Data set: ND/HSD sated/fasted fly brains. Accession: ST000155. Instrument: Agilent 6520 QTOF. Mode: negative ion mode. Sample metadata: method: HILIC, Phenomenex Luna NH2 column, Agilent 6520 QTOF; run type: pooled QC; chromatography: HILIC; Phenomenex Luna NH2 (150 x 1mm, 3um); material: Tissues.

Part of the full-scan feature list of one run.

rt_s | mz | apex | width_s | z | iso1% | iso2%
1618 | 399.899 | 1.3e3 | 6 | - | - | -
1618 | 113.939 | 1.3e3 | 7 | - | - | -
1619 | 1060.174 | 2.8e3 | 11 | 1 | 49 | -
1619 | 125.097 | 2.3e3 | 6 | - | - | -
1619 | 117.930 | 2.1e3 | 9 | - | - | -
1619 | 344.209 | 2.1e3 | 7 | - | - | -
1619 | 257.008 | 2.1e3 | 17 | - | - | -
1619 | 280.984 | 2.1e3 | 10 | - | - | -
1619 | 399.260 | 2.0e3 | 10 | - | - | -
1619 | 856.014 | 1.5e3 | 7 | - | - | -
1619 | 404.894 | 1.4e3 | 11 | - | - | -
1619 | 637.100 | 1.3e3 | 9 | - | - | -
1620 | 137.026 | 2.6e3 | 10 | - | - | -
1620 | 408.015 | 2.6e3 | 19 | - | - | -
1620 | 241.145 | 2.5e3 | 16 | - | - | -
1620 | 177.042 | 2.0e3 | 8 | - | - | -
1620 | 574.984 | 1.9e3 | 6 | - | - | -
1620 | 546.256 | 1.8e3 | 18 | - | - | -
1620 | 574.280 | 1.7e3 | 13 | - | - | -
1620 | 244.098 | 1.5e3 | 4 | - | - | -
1620 | 725.109 | 1.5e3 | 9 | - | - | -
1620 | 884.076 | 1.5e3 | 6 | - | - | -
1620 | 519.209 | 1.4e3 | 5 | - | - | -
1620 | 854.051 | 1.3e3 | 5 | - | - | -
1620 | 525.226 | 1.2e3 | 6 | - | - | -
1621 | 237.088 | 2.6e3 | 13 | - | - | -
1621 | 447.153 | 2.6e3 | 5 | - | - | -
1621 | 225.005 | 2.5e3 | 12 | - | - | -
1621 | 451.119 | 2.5e3 | 12 | - | - | -
1621 | 375.940 | 2.4e3 | 7 | - | - | -
1621 | 240.870 | 2.1e3 | 17 | - | - | -
1621 | 1082.063 | 2.0e3 | 15 | - | - | -
1621 | 525.952 | 1.8e3 | 8 | - | - | -
1621 | 612.015 | 1.6e3 | 8 | - | - | -
1621 | 928.062 | 1.6e3 | 8 | - | - | -
1621 | 320.983 | 1.5e3 | 9 | - | - | -
1621 | 238.872 | 1.3e3 | 27 | - | - | -
1621 | 340.995 | 1.3e3 | 5 | - | - | -
1622 | 111.011 | 2.7e3 | 14 | - | - | -
1622 | 548.045 | 2.6e3 | 7 | - | - | -
1622 | 488.961 | 2.4e3 | 13 | - | - | -
1622 | 211.002 | 2.4e3 | 9 | - | - | -
1622 | 241.009 | 2.2e3 | 8 | - | - | -
1622 | 1169.096 | 2.1e3 | 15 | - | - | -
1622 | 85.032 | 2.1e3 | 20 | - | - | -
1622 | 167.979 | 1.9e3 | 8 | - | - | -
1622 | 380.215 | 1.5e3 | 6 | - | - | -
1622 | 115.004 | 1.5e3 | 13 | - | - | -
1622 | 205.038 | 1.3e3 | 9 | - | - | -
1623 | 196.977 | 2.6e3 | 12 | - | - | -
1623 | 266.901 | 2.0e3 | 9 | - | - | -
1623 | 487.043 | 1.7e3 | 8 | - | - | -
1623 | 285.097 | 1.4e3 | 15 | - | - | -
1623 | 310.014 | 1.3e3 | 7 | - | - | -
1624 | 274.051 | 2.5e3 | 7 | - | - | -
1624 | 437.132 | 1.7e3 | 5 | - | - | -
1624 | 521.983 | 1.6e3 | 15 | - | - | -
1624 | 226.942 | 1.1e3 | 12 | - | - | -
1625 | 494.041 | 1.9e3 | 10 | - | - | -
1625 | 334.878 | 1.2e3 | 9 | - | - | -
1625 | 152.987 | 1.1e3 | 11 | - | - | -
1625 | 519.997 | 1.1e3 | 9 | - | - | -
1625 | 255.016 | 8.5e2 | 4 | - | - | -
1626 | 504.000 | 1.5e3 | 10 | - | - | -
1626 | 565.954 | 1.2e3 | 8 | - | - | -
1626 | 481.310 | 1.1e3 | 5 | - | - | -
1626 | 527.975 | 7.1e2 | 6 | - | - | -
1627 | 236.903 | 2.0e3 | 9 | - | - | -
1628 | 156.942 | 2.5e3 | 11 | - | - | -
1628 | 175.948 | 2.2e3 | 19 | - | - | -
1628 | 406.225 | 1.5e3 | 10 | - | - | -
1628 | 543.944 | 1.1e3 | 15 | - | - | -
1628 | 314.878 | 1.1e3 | 11 | - | - | -
1629 | 229.013 | 1.9e3 | 13 | - | - | -
1629 | 401.169 | 1.8e3 | 11 | - | - | -
1629 | 350.849 | 1.4e3 | 15 | - | - | -
1629 | 256.238 | 1.3e3 | 7 | - | - | -
1629 | 403.001 | 1.1e3 | 5 | - | - | -
1629 | 492.265 | 1.0e3 | 4 | - | - | -
1629 | 567.113 | 8.7e2 | 6 | - | - | -
1629 | 324.916 | 7.7e2 | 6 | - | - | -
1630 | 302.080 | 2.5e3 | 6 | - | - | -
1630 | 291.033 | 2.0e3 | 22 | - | - | -
1630 | 294.994 | 1.7e3 | 11 | - | - | -
1630 | 177.038 | 1.4e3 | 8 | - | - | -
1630 | 476.298 | 1.2e3 | 5 | - | - | -
1630 | 268.014 | 1.1e3 | 6 | - | - | -
1630 | 305.053 | 9.2e2 | 10 | - | - | -
1630 | 569.287 | 8.2e2 | 6 | - | - | -
1630 | 145.013 | 7.8e2 | 11 | - | - | -
1630 | 195.039 | 7.5e2 | 8 | - | - | -
1631 | 347.134 | 2.0e3 | 6 | - | - | -
1631 | 157.120 | 1.8e3 | 21 | - | - | -
1631 | 274.882 | 1.6e3 | 10 | - | - | -
1631 | 293.892 | 1.2e3 | 9 | - | - | -
1632 | 352.857 | 1.0e3 | 12 | - | - | -
1632 | 285.047 | 9.8e2 | 14 | - | - | -
1632 | 355.284 | 9.5e2 | 8 | - | - | -
1632 | 427.305 | 8.2e2 | 12 | - | - | -
1633 | 593.316 | 7.9e2 | 9 | - | - | -
